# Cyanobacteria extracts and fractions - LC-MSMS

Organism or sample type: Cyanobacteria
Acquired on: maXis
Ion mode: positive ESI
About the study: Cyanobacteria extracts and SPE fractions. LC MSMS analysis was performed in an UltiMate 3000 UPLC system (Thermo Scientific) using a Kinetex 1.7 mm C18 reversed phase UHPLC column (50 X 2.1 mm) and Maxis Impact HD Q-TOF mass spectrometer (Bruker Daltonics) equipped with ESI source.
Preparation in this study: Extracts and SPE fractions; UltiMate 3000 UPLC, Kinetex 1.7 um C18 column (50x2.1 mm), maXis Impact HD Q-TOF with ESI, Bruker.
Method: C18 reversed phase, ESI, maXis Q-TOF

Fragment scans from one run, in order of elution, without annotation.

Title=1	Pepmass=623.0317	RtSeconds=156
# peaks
623.0317	100
540.0037	77
477.9859	28
558.0145	25
475.9895	16
393.9620	15
455.9821	14
413.9696	12
415.9666	10
541.0060	9
331.9441	8
351.9501	7
289.9292	4
457.9773	4
478.9847	4
//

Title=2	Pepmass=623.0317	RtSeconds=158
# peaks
623.0318	100
540.0035	82
477.9846	34
558.0154	29
393.9629	21
475.9884	19
455.9823	17
413.9704	12
415.9662	11
331.9430	10
541.0065	10
351.9496	8
289.9301	6
457.9795	6
395.9590	5
125.9633	5
333.9390	4
353.9456	4
//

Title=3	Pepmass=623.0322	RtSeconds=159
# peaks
623.0324	100
540.0039	87
477.9856	37
558.0143	28
393.9620	22
475.9893	19
455.9821	18
413.9692	12
331.9432	12
415.9652	12
541.0060	11
351.9496	8
457.9778	7
289.9302	6
395.9593	5
269.9220	5
353.9462	5
287.9330	4
//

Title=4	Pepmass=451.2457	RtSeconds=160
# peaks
177.0662	100
207.0795	63
283.1371	17
178.0683	11
253.1250	11
208.0822	6
329.1821	3
284.1378	2
193.0992	2
223.1113	2
//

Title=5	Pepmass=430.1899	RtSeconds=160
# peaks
268.1414	100
430.1901	49
335.1367	46
370.1688	23
269.1438	17
336.1397	11
266.1248	10
371.1714	7
199.0758	7
390.1771	6
267.1288	4
173.0850	3
242.1237	3
315.1298	3
410.1813	3
256.1397	2
301.1067	2
223.0811	2
//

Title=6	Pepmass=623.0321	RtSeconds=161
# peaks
623.0320	100
540.0042	88
477.9845	34
558.0156	28
455.9828	20
475.9893	19
393.9626	19
413.9706	13
415.9671	12
541.0057	11
331.9430	11
351.9500	7
457.9788	6
289.9306	6
290.9132	5
269.9228	5
478.9848	4
395.9602	4
//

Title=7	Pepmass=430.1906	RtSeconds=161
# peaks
268.1411	100
335.1371	47
430.1892	46
370.1692	28
269.1439	17
266.1245	15
336.1387	14
199.0780	10
371.1691	10
390.1778	6
256.1400	6
173.0854	6
315.1304	4
242.1254	4
190.1110	3
253.1130	3
267.1298	3
295.1262	3
//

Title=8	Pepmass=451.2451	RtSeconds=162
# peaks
177.0662	100
207.0795	79
283.1379	15
253.1291	12
178.0684	12
329.1797	7
449.2429	6
208.0836	6
268.1547	4
331.2000	4
291.1424	3
297.0497	3
269.1588	3
255.0858	3
223.1124	3
191.0856	2
405.2170	2
221.0971	2
//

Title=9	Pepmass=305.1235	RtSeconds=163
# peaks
305.1235	100
245.0977	18
139.0496	15
163.0485	10
165.0649	10
271.0733	8
148.9968	7
125.0666	5
150.0135	5
215.0097	5
116.0244	4
196.9913	3
253.0577	3
147.9982	3
157.0758	3
167.0429	3
149.0237	3
152.9198	3
//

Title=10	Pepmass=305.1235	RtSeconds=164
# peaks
305.1233	100
139.0487	23
237.0853	17
245.0983	17
219.0727	9
271.0703	9
165.0643	8
151.0524	5
201.0611	5
183.0454	5
167.0443	4
253.0598	4
161.0377	4
173.0704	4
142.9796	4
105.0399	3
163.0487	3
205.0813	3
//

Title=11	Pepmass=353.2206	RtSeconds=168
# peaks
162.0547	100
353.2214	68
133.0282	15
351.2027	11
163.0536	10
351.1748	10
107.0548	9
133.0741	9
147.0295	9
295.1748	8
84.9221	8
250.0058	8
172.9718	7
195.0731	7
87.9884	7
145.0739	7
159.0916	7
205.0698	6
//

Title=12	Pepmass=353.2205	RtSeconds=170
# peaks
162.0546	100
353.2216	45
133.0251	20
147.0270	9
163.0509	7
214.8997	7
351.1960	7
166.0627	6
177.0700	6
271.1662	6
114.0597	5
212.9276	5
247.9176	5
158.0507	5
122.9799	5
123.0524	5
137.0701	5
229.1721	5
//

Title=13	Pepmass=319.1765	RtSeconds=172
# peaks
162.9491	100
180.9623	81
319.1758	80
84.9246	25
119.0584	22
105.0402	21
177.0699	20
163.0503	16
165.0637	16
171.0937	16
129.0412	14
133.0748	14
198.9752	13
173.1091	13
123.0533	13
157.0779	12
161.0712	11
199.1301	11
//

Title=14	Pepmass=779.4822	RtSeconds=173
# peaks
223.1512	100
249.1705	65
225.0933	46
183.1170	30
123.0515	23
155.0805	23
547.3623	22
497.3246	21
213.1459	21
333.1943	21
224.1528	20
633.4249	19
273.1730	17
479.3168	16
97.0321	16
297.2316	15
359.2516	14
191.1202	14
//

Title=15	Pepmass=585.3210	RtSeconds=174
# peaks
207.0794	100
195.0786	91
165.0650	64
177.0664	61
283.1403	34
583.2843	8
196.0808	7
271.1385	6
208.0797	6
253.1241	6
583.3747	5
163.0486	5
315.1616	5
505.1710	5
558.0134	5
257.1231	4
337.1243	4
284.1450	4
//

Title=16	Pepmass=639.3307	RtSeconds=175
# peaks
639.3299	100
337.1489	18
293.1197	11
369.1774	7
413.2033	5
607.3036	5
249.0900	5
534.2515	3
381.1747	3
177.0682	2
261.0917	2
294.1241	2
608.3024	2
165.0643	2
195.0761	2
207.0777	2
370.1827	2
263.1059	2
//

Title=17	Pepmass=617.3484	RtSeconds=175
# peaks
207.0796	100
195.0783	90
540.0038	67
165.0646	55
283.1374	52
177.0661	43
477.9840	21
475.9892	18
393.9630	17
558.0154	15
455.9819	13
413.9706	11
415.9662	10
271.1360	10
208.0825	9
196.0810	8
284.1416	8
331.9444	6
//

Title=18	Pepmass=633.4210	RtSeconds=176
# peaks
223.1510	100
207.0796	66
249.1694	64
147.0909	35
183.1164	35
167.0462	31
225.0938	31
177.0667	24
283.1381	24
155.0818	23
123.0524	22
163.0498	21
95.0170	20
119.0564	19
333.1950	19
107.0551	19
195.1222	17
145.0763	16
//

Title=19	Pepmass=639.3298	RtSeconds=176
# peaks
639.3302	100
337.1495	21
293.1198	20
499.3217	18
369.1755	14
637.3914	14
637.3229	12
413.2056	12
636.3191	11
636.1489	7
595.3837	6
607.3145	6
281.1194	6
325.1528	6
249.0885	5
353.1768	5
500.3214	5
373.1822	5
//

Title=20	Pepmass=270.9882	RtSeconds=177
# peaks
87.9879	100
72.0079	52
165.9546	18
147.0192	15
225.0728	8
72.9609	8
89.9826	6
121.0737	6
109.0703	6
165.0661	6
186.1996	5
105.0392	5
88.9898	5
119.9634	4
148.0244	4
197.0452	4
166.9626	4
169.9718	4
//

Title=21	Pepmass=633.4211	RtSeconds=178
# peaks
207.0798	100
177.0666	55
283.1358	48
239.1077	47
163.0495	36
225.0918	27
195.0792	26
269.1211	21
147.0927	18
631.3218	17
123.0501	17
361.1967	16
165.0678	14
223.1509	14
253.1285	11
121.0715	11
208.0850	11
155.0839	11
//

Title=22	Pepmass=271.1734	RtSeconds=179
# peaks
87.9878	100
271.1742	100
72.0081	39
165.9545	11
186.1988	7
72.9612	6
123.9946	6
119.9660	6
173.0715	6
84.9259	5
88.9884	5
136.9488	4
91.0192	4
166.9635	4
229.1387	4
159.0547	4
253.1625	4
165.0622	4
//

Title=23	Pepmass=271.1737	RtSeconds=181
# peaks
271.1731	100
87.9880	65
72.0078	38
119.9647	6
105.0386	5
166.9626	5
165.9558	5
221.0544	4
131.0584	4
89.9855	4
95.0545	3
136.9462	3
156.0680	3
72.9633	3
172.9740	3
160.0559	3
173.0730	2
167.0030	2
//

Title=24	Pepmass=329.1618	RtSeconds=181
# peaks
329.1613	100
203.0873	81
123.0526	15
215.0865	15
204.0901	13
177.0651	12
170.9869	11
313.1667	11
161.0737	11
143.0578	9
171.0553	9
174.0701	8
165.0640	7
135.0538	7
271.1093	6
163.0487	6
145.0407	6
133.0372	6
//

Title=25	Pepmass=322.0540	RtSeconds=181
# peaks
276.9922	100
322.0531	97
250.0036	52
172.9683	39
277.9954	14
278.9926	12
162.9475	11
277.1246	11
218.0277	10
119.0575	8
195.0330	8
166.9971	8
107.0534	8
315.0345	8
208.9983	7
237.1374	7
130.9715	6
252.0001	6
//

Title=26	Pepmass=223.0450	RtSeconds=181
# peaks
207.0128	100
208.9927	93
190.9800	74
191.9793	12
209.9946	12
210.9925	10
208.0129	10
169.0103	7
150.9990	7
188.9999	5
84.9257	5
196.9533	5
160.9786	5
180.9580	4
192.9775	4
164.9611	4
214.9656	3
145.9544	3
//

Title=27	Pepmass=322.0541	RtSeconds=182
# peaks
276.9936	100
322.0543	52
250.0041	51
172.9672	18
277.9975	9
162.9496	8
180.9625	8
195.0373	8
218.0315	8
164.9449	6
91.0229	6
163.0488	6
178.0329	6
166.9596	5
162.0642	5
251.0070	5
315.0324	4
189.0227	4
//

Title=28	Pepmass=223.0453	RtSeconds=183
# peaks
208.9924	100
190.9803	82
207.0125	81
209.9944	15
191.9785	13
208.0121	13
210.9911	9
73.0115	8
150.9986	8
84.9258	8
192.9763	7
162.9466	7
160.9777	6
169.0116	5
180.9625	4
154.9939	4
196.9521	3
145.9527	3
//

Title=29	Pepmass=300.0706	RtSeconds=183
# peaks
195.0384	100
72.0081	72
84.9248	37
149.9768	35
162.0531	32
162.9499	32
158.0475	30
180.9619	19
150.9828	18
159.0531	17
165.0681	12
163.0496	11
169.0777	10
135.0546	9
197.0348	9
109.0722	9
199.0409	9
137.0715	8
//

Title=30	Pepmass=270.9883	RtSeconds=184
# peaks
87.9877	100
72.0080	59
165.9543	12
95.0528	10
119.9659	9
165.0654	8
167.9513	7
166.9615	7
81.0353	5
88.9902	5
143.0579	4
133.0766	4
212.1025	4
213.1106	4
135.0906	4
109.0446	4
183.0696	4
224.9806	4
//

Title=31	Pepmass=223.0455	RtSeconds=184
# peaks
208.9929	100
190.9807	78
207.0131	67
84.9257	15
191.9799	15
209.9945	15
150.9997	12
160.9785	11
169.0095	9
208.0130	9
210.9914	8
192.9796	8
91.0221	7
162.9501	7
145.9521	7
73.0095	6
180.9585	6
127.9399	6
//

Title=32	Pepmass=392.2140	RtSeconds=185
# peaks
105.0388	100
154.0603	71
177.0662	35
392.2139	27
148.9975	17
207.0762	11
197.0739	9
136.9470	8
155.0631	8
154.9594	8
351.9533	7
253.1040	6
180.9598	5
151.0483	5
335.1745	5
315.1347	5
131.0553	5
375.2072	4
//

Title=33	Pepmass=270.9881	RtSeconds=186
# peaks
87.9879	100
72.0082	40
166.9598	13
165.9532	11
213.1098	8
119.9646	7
158.9958	7
93.0391	5
170.9331	5
109.0690	5
243.0327	4
84.9264	4
109.0332	4
253.1601	4
167.0016	4
127.0270	4
89.9824	3
199.0917	3
//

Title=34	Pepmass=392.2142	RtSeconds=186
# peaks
105.0387	100
154.0612	78
392.2138	22
177.0641	10
155.0641	10
225.0753	9
197.0749	9
106.0417	9
222.1303	8
148.9980	6
207.0777	6
166.0634	4
154.9611	4
169.0765	4
163.0868	4
390.2057	3
150.0028	3
302.1513	3
//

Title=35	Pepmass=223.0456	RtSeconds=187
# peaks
208.9927	100
190.9800	79
207.0131	75
84.9265	19
160.9793	18
209.9921	17
210.9893	15
208.0167	10
162.9492	9
192.9807	9
150.9988	8
191.9825	7
102.9383	7
145.9494	6
142.9675	6
118.9705	6
93.0371	5
169.0101	5
//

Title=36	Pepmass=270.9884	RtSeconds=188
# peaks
87.9881	100
72.0086	44
229.1424	16
213.1061	14
119.9646	13
221.1247	10
135.0883	10
158.9967	9
95.0518	9
195.1168	8
165.9558	7
166.9599	7
152.9200	5
165.0649	5
72.9613	5
173.0786	5
177.1026	4
144.9912	4
//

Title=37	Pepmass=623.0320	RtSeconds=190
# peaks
623.0328	100
540.0037	89
477.9854	33
558.0152	30
475.9893	20
393.9637	20
455.9823	16
415.9669	14
413.9698	13
541.0070	12
331.9428	11
351.9524	7
289.9303	6
457.9800	6
478.9795	4
291.9265	4
290.9142	4
353.9478	4
//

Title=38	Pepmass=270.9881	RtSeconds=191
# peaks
245.0910	100
87.9878	33
218.0772	27
243.0755	24
217.0700	23
72.0081	22
244.0832	19
246.0922	9
230.0781	8
255.0766	6
146.0344	6
95.0525	6
115.0245	5
191.0627	4
166.9616	4
119.9643	4
81.0350	3
165.9530	3
//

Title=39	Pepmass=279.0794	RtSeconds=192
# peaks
201.0263	100
279.0793	82
219.0385	57
202.0302	12
173.0289	10
220.0415	7
171.0127	3
183.0150	2
154.0539	2
174.0312	1
129.0420	1
//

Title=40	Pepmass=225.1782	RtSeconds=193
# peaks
225.1782	100
143.0923	86
83.0510	33
100.0796	16
208.9901	5
209.9943	5
207.0155	4
144.0948	4
195.0229	4
201.0288	3
84.9242	3
183.0100	3
61.0017	2
145.0931	2
181.0675	2
109.0707	2
105.0383	2
204.0314	2
//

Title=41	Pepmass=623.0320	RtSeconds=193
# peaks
623.0319	100
540.0044	83
477.9846	34
558.0150	28
475.9892	19
393.9626	18
455.9825	16
413.9707	13
415.9663	11
331.9434	10
541.0070	9
351.9513	7
457.9792	6
289.9295	5
353.9469	4
559.0179	4
373.9559	4
//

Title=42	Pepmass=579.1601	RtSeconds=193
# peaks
301.0628	100
302.0668	20
319.0741	12
320.0787	2
303.0712	2
305.1593	2
279.0770	1
//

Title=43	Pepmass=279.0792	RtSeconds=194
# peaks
201.0262	100
279.0790	63
219.0385	54
202.0297	10
173.0288	9
220.0425	5
171.0129	2
183.0152	2
154.0554	2
174.0326	1
129.0422	1
//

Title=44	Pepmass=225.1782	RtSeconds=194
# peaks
225.1778	100
143.0921	90
83.0507	36
100.0809	22
207.0108	10
208.9923	8
190.9798	8
209.9907	7
84.9250	6
165.9560	5
143.9732	4
195.0244	4
219.0376	4
140.9929	4
132.9341	3
180.9551	3
79.0219	3
182.0661	3
//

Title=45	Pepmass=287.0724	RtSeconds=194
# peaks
287.0724	100
100.0438	88
72.0082	41
186.9883	41
154.0043	6
187.9913	4
123.0379	4
101.0483	3
205.0011	2
216.0280	2
155.0308	2
249.1257	2
188.9856	1
157.0648	1
159.0931	1
163.0527	1
229.1422	1
228.1011	1
//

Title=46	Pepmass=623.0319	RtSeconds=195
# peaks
623.0319	100
540.0041	86
477.9853	31
558.0152	28
393.9628	17
475.9898	17
455.9824	16
413.9700	13
415.9658	11
331.9436	10
541.0074	9
351.9502	6
457.9779	5
289.9289	4
478.9846	4
287.0731	4
353.9461	4
//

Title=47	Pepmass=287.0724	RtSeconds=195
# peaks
100.0440	100
287.0722	99
72.0079	49
186.9879	43
123.0368	6
154.0047	5
101.0468	3
187.9913	2
188.9845	2
155.0302	2
216.0278	2
228.1019	2
205.0022	1
249.1275	1
73.0120	1
94.0312	1
107.0549	1
//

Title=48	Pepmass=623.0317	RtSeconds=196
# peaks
623.0316	100
540.0035	77
477.9848	27
558.0143	23
393.9629	15
475.9898	14
455.9823	12
413.9702	9
415.9658	8
331.9424	8
541.0055	8
621.3948	7
351.9501	5
289.9297	5
457.9754	4
//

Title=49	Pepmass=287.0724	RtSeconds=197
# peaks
100.0437	100
287.0716	81
186.9883	47
72.0079	47
123.0372	6
101.0475	5
113.0306	3
249.1268	3
154.0058	2
248.1162	2
84.9257	2
188.9818	2
229.1400	2
107.0550	2
152.9240	2
109.0675	1
95.0505	1
234.0974	1
//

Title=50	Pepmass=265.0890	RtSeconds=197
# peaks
100.0439	100
72.0078	42
149.0352	11
263.1481	10
101.0454	7
105.0421	5
117.0405	5
98.9427	4
129.0427	4
124.9589	4
81.0347	3
162.9486	3
162.9919	3
107.0562	3
188.1824	3
145.0015	3
109.0207	2
146.0188	2
//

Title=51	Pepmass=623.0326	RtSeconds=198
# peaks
623.0316	100
540.0037	80
477.9850	30
558.0166	24
475.9888	18
393.9629	15
455.9815	14
413.9688	10
415.9650	10
331.9427	9
541.0050	8
621.3948	6
351.9500	6
457.9766	5
289.9299	5
478.9836	4
//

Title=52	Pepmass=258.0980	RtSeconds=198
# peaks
95.0011	100
150.0639	53
137.0545	47
152.0426	22
136.0455	19
108.0097	17
164.0806	15
130.9742	14
126.9959	12
179.1043	10
122.0296	9
178.0974	8
98.9451	7
84.9238	7
168.0737	7
201.0598	6
109.0204	6
187.9931	6
//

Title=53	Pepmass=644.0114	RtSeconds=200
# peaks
207.0794	100
283.1365	64
177.0659	47
163.0486	18
269.1191	11
253.1249	10
225.0897	9
284.1369	6
239.1093	6
195.0778	5
223.1489	5
287.0750	4
208.0807	4
151.0899	4
641.2372	4
95.0168	4
86.0616	4
407.2342	4
//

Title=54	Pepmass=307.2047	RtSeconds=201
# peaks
307.2052	100
162.1029	11
134.0699	4
119.0568	3
136.9475	3
146.0705	3
147.0837	2
177.0654	2
133.0723	2
163.1072	1
131.0458	1
163.0505	1
279.1703	1
145.0719	1
74.8956	1
154.9611	1
129.0434	1
123.0498	1
//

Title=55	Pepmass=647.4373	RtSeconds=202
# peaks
207.0798	100
223.1511	82
283.1373	65
177.0665	55
183.1167	53
263.1859	30
225.0935	28
161.1089	20
155.0833	19
97.0321	19
107.0551	18
163.0496	18
147.0916	17
191.1216	16
135.0895	16
224.1537	16
123.0515	16
112.9932	15
//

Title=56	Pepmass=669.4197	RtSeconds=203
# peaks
669.4194	100
513.3361	15
499.3192	14
337.1478	11
607.3013	7
667.4022	6
514.3409	5
500.3270	4
293.1198	3
639.3314	3
369.1774	2
608.3050	2
325.1490	2
425.2072	1
261.0927	1
323.1394	1
607.4222	1
501.3286	1
//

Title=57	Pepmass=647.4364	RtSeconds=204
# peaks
207.0792	100
283.1378	69
177.0659	40
239.1077	19
163.0493	16
208.0829	13
253.1240	10
269.1212	10
223.1511	9
299.1691	8
225.0932	6
284.1451	6
195.0808	5
645.2726	5
307.1436	4
109.0693	4
119.0564	4
155.0810	4
//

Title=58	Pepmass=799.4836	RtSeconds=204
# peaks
799.4850	100
499.3206	14
797.4672	7
500.3262	4
323.1342	2
223.1518	1
249.1638	1
501.3277	1
796.4324	1
337.1575	1
250.1719	1
183.1150	1
139.0467	1
//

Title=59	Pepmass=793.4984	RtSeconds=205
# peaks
223.1511	100
249.1688	62
225.0945	43
183.1164	41
633.4207	26
155.0817	23
123.0520	20
333.1949	20
497.3210	19
547.3597	18
224.1546	17
359.2486	17
791.4348	16
251.1120	16
515.3347	15
167.0468	14
215.1461	14
615.4094	13
//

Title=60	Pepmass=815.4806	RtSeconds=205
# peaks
815.4802	100
655.4038	15
499.3212	11
656.4089	5
813.4633	5
500.3232	3
593.4023	2
339.1311	2
657.4083	1
594.4064	1
337.1584	1
501.3281	1
571.2728	1
653.3836	1
671.3674	1
799.4821	1
//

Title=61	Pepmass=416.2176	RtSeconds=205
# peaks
337.1577	100
271.1072	33
289.1190	24
329.1520	22
101.0282	18
338.1622	17
311.1415	8
369.1865	6
351.1744	6
413.2132	6
365.1893	5
381.1865	5
272.1112	5
330.1556	4
99.0124	4
253.0922	4
71.0129	3
258.1335	3
//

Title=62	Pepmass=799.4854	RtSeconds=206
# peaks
799.4853	100
499.3211	15
797.4660	5
500.3244	3
323.1364	2
183.1164	1
497.3032	1
223.1518	1
555.2734	1
637.3906	1
249.1671	1
501.3304	1
//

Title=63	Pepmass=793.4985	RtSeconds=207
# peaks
223.1505	100
249.1692	52
225.0941	42
183.1165	38
155.0822	26
123.0518	22
333.1970	19
633.4209	19
497.3198	18
499.3214	17
167.0484	16
251.1105	16
515.3367	15
187.1272	15
547.3593	14
565.3697	13
147.0909	12
359.2505	12
//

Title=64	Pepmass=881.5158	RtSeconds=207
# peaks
157.0251	100
185.0226	70
249.0805	56
96.9963	51
199.0392	18
249.1688	11
116.9889	10
223.1497	10
879.4572	8
131.0067	7
161.0573	7
158.0293	7
225.0929	7
183.1140	6
250.0841	6
186.0266	6
95.0163	6
333.1966	6
//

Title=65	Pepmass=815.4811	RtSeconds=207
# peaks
815.4791	100
499.3216	22
655.4027	14
813.4640	13
500.3243	5
785.4726	5
341.1483	5
656.3995	4
799.4822	3
339.1259	2
593.4031	2
786.4695	2
800.4731	2
497.3007	2
309.1202	2
239.0783	2
499.2452	2
337.1598	1
//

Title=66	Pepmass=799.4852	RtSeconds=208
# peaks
799.4860	100
499.3211	16
797.4688	8
500.3302	4
323.1382	3
497.3025	1
797.3915	1
501.3233	1
556.2879	1
641.3890	1
555.2742	1
467.2236	1
163.0892	1
796.4179	1
//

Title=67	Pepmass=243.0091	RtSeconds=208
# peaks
135.9948	100
164.0163	50
179.0416	39
149.0046	36
134.9866	34
162.0552	34
133.0258	32
149.9752	28
153.9535	28
243.0085	26
163.0087	24
147.0304	23
131.0337	16
133.9781	14
72.0082	12
178.0338	11
84.9257	10
87.9872	9
//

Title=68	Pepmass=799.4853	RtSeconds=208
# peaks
799.4862	100
499.3211	16
797.4713	7
500.3237	3
323.1359	3
501.3283	1
555.2780	1
497.3024	1
467.2171	1
796.4244	1
452.2503	1
201.1038	1
//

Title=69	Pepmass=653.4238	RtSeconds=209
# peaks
653.4241	100
499.3201	19
513.3361	10
651.4062	9
500.3247	7
609.3969	6
514.3381	2
307.1418	2
292.9753	2
507.3217	2
409.2128	2
610.4014	1
258.1341	1
501.3288	1
339.1875	1
651.3098	1
511.3233	1
353.2116	1
//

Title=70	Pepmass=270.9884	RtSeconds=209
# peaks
72.0078	100
165.9544	30
166.9618	20
213.9625	5
270.9893	5
225.9249	3
73.0118	2
167.9634	2
168.9571	1
198.9364	1
//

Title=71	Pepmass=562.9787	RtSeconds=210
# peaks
292.9716	100
293.9742	14
294.9679	12
295.9697	1
//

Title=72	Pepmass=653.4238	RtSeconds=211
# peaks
653.4255	100
499.3203	21
513.3361	10
651.4100	7
500.3236	7
609.3990	5
292.9715	3
514.3384	3
383.2030	2
610.3971	2
409.2108	1
650.3886	1
651.3521	1
351.1824	1
651.2886	1
381.1898	1
379.1776	1
299.1534	1
//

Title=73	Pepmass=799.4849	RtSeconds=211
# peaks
799.4848	100
797.4704	18
499.3187	15
765.4379	8
500.3189	6
323.1326	3
531.3082	3
467.2244	3
767.4323	2
796.4508	2
797.3591	2
766.4503	2
292.9673	2
796.9250	2
215.1057	1
157.0234	1
532.3137	1
147.0566	1
//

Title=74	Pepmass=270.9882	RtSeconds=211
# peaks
72.0081	100
165.9545	19
166.9617	14
213.9613	3
73.0114	3
225.9265	3
270.9868	3
167.9511	2
198.9382	1
168.9568	1
//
